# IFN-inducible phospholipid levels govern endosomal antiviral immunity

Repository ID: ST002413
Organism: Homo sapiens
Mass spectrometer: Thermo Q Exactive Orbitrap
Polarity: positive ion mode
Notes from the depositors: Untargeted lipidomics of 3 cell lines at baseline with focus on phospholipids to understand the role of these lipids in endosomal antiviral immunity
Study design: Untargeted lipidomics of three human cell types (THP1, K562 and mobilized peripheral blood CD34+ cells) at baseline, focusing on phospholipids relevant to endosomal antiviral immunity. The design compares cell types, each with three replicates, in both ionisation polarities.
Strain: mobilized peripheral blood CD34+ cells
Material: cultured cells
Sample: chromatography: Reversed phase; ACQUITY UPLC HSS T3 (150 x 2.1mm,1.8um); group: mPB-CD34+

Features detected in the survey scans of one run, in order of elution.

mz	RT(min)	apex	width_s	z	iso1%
663.454	0.09	1.2e4	4	-	-
164.144	0.18	5.7e3	42	-	-
148.133	0.28	5.4e3	18	-	-
132.134	0.31	7.4e3	20	-	-
155.160	0.34	6.5e3	7	-	-
155.147	0.51	6.8e3	15	-	-
177.981	0.54	5.8e3	44	-	-
141.091	0.56	6.0e3	8	-	-
141.144	0.62	7.7e3	18	-	-
206.078	0.62	5.6e3	18	-	-
141.134	0.66	5.8e3	20	-	-
159.019	0.73	2.5e4	12	-	-
132.134	0.78	6.5e3	14	-	-
155.149	0.78	6.4e3	9	-	-
126.091	0.78	5.5e3	5	-	-
141.091	0.79	6.3e3	7	-	-
305.098	0.81	1.1e4	7	-	-
327.080	0.81	7.1e3	4	-	-
584.089	0.81	6.8e4	5	1	15
630.072	0.81	3.4e4	5	-	-
589.045	0.81	3.2e4	5	-	-
582.062	0.81	2.3e4	5	-	-
340.082	0.81	2.1e4	7	-	-
669.079	0.81	2.0e4	7	-	-
652.053	0.81	1.7e4	3	-	-
611.027	0.81	1.4e4	5	-	-
426.991	0.81	1.1e4	6	-	-
674.073	0.81	9.7e3	3	-	-
356.075	0.81	7.1e3	6	-	-
164.921	0.84	3.0e4	5	-	-
142.939	0.84	1.8e4	4	-	-
367.069	0.84	3.6e4	4	-	-
422.036	0.87	2.2e4	8	-	-
489.115	0.87	2.0e4	3	-	-
447.068	0.87	2.0e4	3	-	-
289.980	0.87	1.6e4	3	-	-
406.013	0.87	1.4e4	5	-	-
664.116	0.87	5.8e4	5	-	-
414.863	0.87	5.6e4	5	-	-
358.875	0.87	5.4e4	4	-	-
